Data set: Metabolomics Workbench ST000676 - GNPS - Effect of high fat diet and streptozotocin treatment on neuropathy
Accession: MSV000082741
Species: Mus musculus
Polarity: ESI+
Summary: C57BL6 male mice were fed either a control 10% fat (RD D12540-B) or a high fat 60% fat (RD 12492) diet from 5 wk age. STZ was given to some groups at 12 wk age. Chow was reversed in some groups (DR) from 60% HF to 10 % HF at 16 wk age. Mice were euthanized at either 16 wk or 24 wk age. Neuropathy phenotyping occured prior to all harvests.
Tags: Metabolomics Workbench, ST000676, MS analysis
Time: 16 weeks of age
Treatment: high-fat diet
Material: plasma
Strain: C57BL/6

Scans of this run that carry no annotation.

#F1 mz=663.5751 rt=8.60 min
#1 161.1303|18
#2 257.2268|17
#3 277.2102|40
#4 295.2285|127
#5 369.3501|538
#6 439.2032|111
#7 477.4423|44
#8 495.2651|307
#9 549.4830|37
#10 551.3318|391
#11 603.4682|27
#12 607.3934|450
#13 607.4373|24
#14 645.5718|26
#15 663.5775|999

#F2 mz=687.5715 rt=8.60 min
#1 149.0216|116
#2 150.0264|37
#3 167.0349|24
#4 205.0840|29
#5 279.1577|98
#6 280.1624|69
#7 301.2165|40
#8 319.2296|170
#9 369.3486|688
#10 391.2817|166
#11 392.2877|313
#12 409.3195|30
#13 670.6177|22
#14 687.5663|999

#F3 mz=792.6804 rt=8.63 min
#1 88.1124|74
#2 184.0729|19
#3 310.3082|137
#4 369.3463|9
#5 385.2720|75
#6 491.3588|11
#7 491.3802|37
#8 493.3882|87
#9 495.4091|24
#10 519.4000|21
#11 577.5176|16
#12 579.5462|11
#13 603.5259|35
#14 607.5545|13
#15 607.5739|9
#16 623.5536|12
#17 641.5313|12
#18 641.5571|31
#19 651.5498|19
#20 705.4816|11
#21 757.6021|8
#22 774.5480|11
#23 775.5363|8
#24 775.5732|6
#25 775.6161|11
#26 775.6404|6
#27 790.1276|13
#28 792.6804|999

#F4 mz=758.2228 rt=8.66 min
#1 184.0716|342
#2 221.0825|24
#3 281.0504|98
#4 341.0172|42
#5 355.0702|37
#6 415.0376|30
#7 429.0859|55
#8 503.1079|86
#9 758.2192|999

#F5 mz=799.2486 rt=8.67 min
#1 59.0624|59
#2 113.1318|21
#3 149.0235|121
#4 150.0260|18
#5 167.0332|65
#6 184.0678|41
#7 261.1410|35
#8 262.1520|20
#9 279.1512|56
#10 280.1595|40
#11 391.2830|573
#12 392.2888|482
#13 408.3049|30
#14 409.1956|20
#15 409.3024|19
#16 521.4906|18
#17 687.4744|18
#18 687.4954|18
#19 737.4331|37
#20 737.4499|48
#21 741.5574|27
#22 782.5573|28
#23 799.2493|999

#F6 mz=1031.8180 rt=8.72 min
#1 282.2783|350
#2 310.3099|181
#3 578.5187|38
#4 603.5406|35
#5 604.5426|64
#6 607.5103|90
#7 635.5368|207
#8 746.5182|95
#9 752.5642|44
#10 753.5671|73
#11 774.5405|43
#12 936.5732|40
#13 996.7778|37
#14 1014.7886|999

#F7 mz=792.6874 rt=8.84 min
#1 88.1123|153
#2 184.0718|10
#3 308.2956|12
#4 334.3110|5
#5 369.3521|7
#6 387.2887|9
#7 493.3835|6
#8 603.5356|6
#9 607.5704|23
#10 651.5306|13
#11 732.8271|6
#12 733.5470|6
#13 757.6218|9
#14 774.4777|6
#15 790.1684|5
#16 790.2006|6
#17 792.6831|999

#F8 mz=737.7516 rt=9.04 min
#1 59.0613|26
#2 88.1122|189
#3 179.0004|13
#4 179.9969|7
#5 264.2676|29
#6 282.2776|13
#7 431.2860|12
#8 432.2781|21
#9 432.2951|10
#10 448.2848|10
#11 450.2895|13
#12 579.5269|71
#13 614.6115|15
#14 632.6378|109
#15 650.6374|54
#16 677.4937|10
#17 684.5440|16
#18 684.5810|7
#19 702.5788|89
#20 702.6284|6
#21 719.5910|8
#22 720.5086|23
#23 720.5490|22
#24 720.5895|27
#25 737.7476|999

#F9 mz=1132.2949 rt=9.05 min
#1 88.1142|9
#2 184.0728|25
#3 281.0533|8
#4 282.2710|8
#5 310.3145|13
#6 342.0079|7
#7 355.0717|46
#8 356.0726|8
#9 357.0730|10
#10 371.1020|68
#11 372.0895|14
#12 372.1047|24
#13 373.0947|18
#14 373.1074|10
#15 429.0905|13
#16 431.0833|16
#17 445.1088|18
#18 445.1304|17
#19 446.1206|26
#20 447.1138|27
#21 519.1318|10
#22 520.1384|13
#23 638.5726|11
#24 1028.3376|8
#25 1054.1007|8
#26 1072.7595|25
#27 1127.0298|8
#28 1132.2959|999

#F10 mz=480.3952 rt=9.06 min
#1 88.1130|646
#2 89.1159|234
#3 90.1186|32
#4 167.9915|57
#5 462.2284|48
#6 463.4312|40
#7 480.3938|999

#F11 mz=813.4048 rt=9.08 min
#1 184.0719|63
#2 709.3787|13
#3 710.3889|10
#4 711.3792|228
#5 813.4061|999

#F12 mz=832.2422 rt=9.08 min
#1 184.0729|17
#2 221.0845|25
#3 266.9998|6
#4 281.0514|54
#5 295.1012|6
#6 341.0167|16
#7 355.0697|160
#8 415.0376|20
#9 429.0867|28
#10 503.1069|36
#11 577.1265|16
#12 649.5189|31
#13 772.0860|6
#14 773.5003|43
#15 815.2200|5
#16 832.2375|999

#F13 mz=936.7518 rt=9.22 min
#1 291.2091|8
#2 309.2204|18
#3 313.2752|7
#4 575.5016|149
#5 577.5175|9
#6 591.4944|7
#7 599.5092|8
#8 615.4935|22
#9 617.4584|6
#10 621.4889|20
#11 623.4930|11
#12 625.5114|6
#13 645.4869|24
#14 663.4948|9
#15 901.7316|210
#16 918.7490|9
#17 919.7352|117
#18 936.7460|999

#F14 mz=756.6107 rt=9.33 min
#1 337.2401|116
#2 397.2921|15
#3 416.3096|10
#4 696.5828|301
#5 756.6070|999

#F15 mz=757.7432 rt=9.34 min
#1 100.1118|221
#2 184.0686|22
#3 337.2428|205
#4 338.2439|208
#5 355.2582|25
#6 503.1132|29
#7 616.5574|27
#8 696.5950|89
#9 697.5892|704
#10 699.4912|29
#11 757.7401|999

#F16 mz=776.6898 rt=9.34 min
#1 88.1113|87
#2 119.0255|53
#3 184.0744|30
#4 360.3529|143
#5 369.3478|56
#6 385.2620|31
#7 640.6296|999
#8 658.6318|99
#9 675.6653|456
#10 680.6240|69
#11 716.5970|50
#12 758.5655|52
#13 758.6168|63
#14 759.7263|134
#15 776.6910|592

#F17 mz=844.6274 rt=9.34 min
#1 186.9938|90
#2 680.6161|999
#3 784.5792|36
#4 784.6082|33
#5 786.5986|71
#6 827.6119|32
#7 844.6219|969

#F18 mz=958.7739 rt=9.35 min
#1 301.1405|259
#2 680.6200|999
#3 958.7736|394

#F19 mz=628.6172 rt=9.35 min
#1 313.2738|82
#2 341.3035|264
#3 411.3448|65
#4 593.5856|999
#5 611.5214|40
#6 611.5970|357
#7 628.6234|209

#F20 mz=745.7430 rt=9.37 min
#1 59.0630|93
#2 88.0781|41
#3 88.1131|327
#4 663.5763|30
#5 680.6227|30
#6 685.4279|24
#7 685.5682|42
#8 685.6111|28
#9 687.5598|75
#10 687.6245|19
#11 745.7390|999

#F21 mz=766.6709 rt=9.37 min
#1 88.1129|57
#2 102.1293|30
#3 343.2620|6
#4 369.3535|8
#5 579.5322|9
#6 581.5324|31
#7 647.6197|5
#8 665.6550|20
#9 680.6220|8
#10 680.6506|10
#11 681.6240|155
#12 684.6226|6
#13 704.5986|23
#14 704.6292|22
#15 723.0897|6
#16 749.4977|29
#17 749.7347|6
#18 766.6718|999

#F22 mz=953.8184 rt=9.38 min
#1 205.0824|54
#2 279.1610|268
#3 360.3506|42
#4 640.6241|999
#5 658.6483|68
#6 675.6703|371
#7 846.5398|41

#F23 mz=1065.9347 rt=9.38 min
#1 113.1337|31
#2 149.0183|59
#3 279.1540|40
#4 310.3133|665
#5 360.3477|37
#6 391.2821|999
#7 408.3087|39
#8 579.5484|47
#9 638.5661|37
#10 640.6240|983
#11 641.5836|824
#12 658.6481|100
#13 669.6428|113
#14 675.6527|289
#15 675.6877|235
#16 680.6123|76
#17 1006.4088|62
#18 1006.4737|123
#19 1030.8527|47
#20 1035.7139|31
#21 1048.7683|63
#22 1048.8188|71
#23 1048.8558|372
#24 1048.8894|596
#25 1048.9208|157
#26 1065.9213|476

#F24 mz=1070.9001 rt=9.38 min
#1 413.2645|416
#2 680.6215|431
#3 761.5485|15
#4 1070.8899|999

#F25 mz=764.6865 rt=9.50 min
#1 101.1071|9
#2 102.1279|189
#3 369.3484|12
#4 413.2691|6
#5 577.5093|7
#6 579.5378|143
#7 616.1638|7
#8 616.1943|7
#9 617.1740|39
#10 623.4972|6
#11 682.6305|8
#12 702.6074|14
#13 729.5961|11
#14 746.7238|7
#15 747.6364|6
#16 764.6870|999

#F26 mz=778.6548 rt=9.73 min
#1 221.0468|123
#2 237.0396|39
#3 473.3279|197
#4 481.4268|43
#5 489.3188|39
#6 491.3400|56
#7 522.5235|44
#8 713.5671|32
#9 725.6078|123
#10 731.5812|42
#11 743.6202|999
#12 761.6333|162

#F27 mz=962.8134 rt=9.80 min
#1 88.1123|57
#2 431.3090|9
#3 458.3334|10
#4 517.3527|11
#5 518.3553|9
#6 573.4805|10
#7 597.4912|9
#8 601.5123|8
#9 601.5413|5
#10 621.4880|18
#11 623.5012|14
#12 625.5167|8
#13 641.5153|5
#14 647.5002|5
#15 649.5151|27
#16 651.5328|98
#17 675.5250|6
#18 858.6996|10
#19 876.6661|6
#20 902.6880|6
#21 927.7484|5
#22 927.7846|6
#23 927.8191|6
#24 945.7563|58
#25 959.6910|6
#26 962.8060|999

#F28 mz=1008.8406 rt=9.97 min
#1 184.0732|40
#2 923.6789|32
#3 923.7206|74
#4 926.7078|29
#5 949.7193|25
#6 950.7250|635
#7 951.7296|21
#8 1008.8344|999

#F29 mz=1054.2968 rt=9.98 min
#1 184.0727|61
#2 185.0756|12
#3 186.0790|6
#4 207.0343|6
#5 221.0838|22
#6 281.0503|36
#7 295.1076|6
#8 341.0178|12
#9 355.0677|98
#10 369.1197|6
#11 415.0271|6
#12 415.0432|6
#13 429.0875|67
#14 489.0565|6
#15 503.1076|38
#16 577.1252|20
#17 651.1254|7
#18 770.6593|6
#19 771.6571|7
#20 799.1660|6
#21 1001.6995|7
#22 1037.2736|17
#23 1054.2950|999

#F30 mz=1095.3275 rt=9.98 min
#1 59.0631|36
#2 169.1389|6
#3 648.6032|23
#4 666.6207|19
#5 899.6847|7
#6 949.7145|31
#7 949.7576|22
#8 950.6883|6
#9 950.7240|37
#10 951.7104|41
#11 952.7513|11
#12 973.7025|11
#13 977.7320|11
#14 999.8068|42
#15 1035.6144|12
#16 1095.3264|999
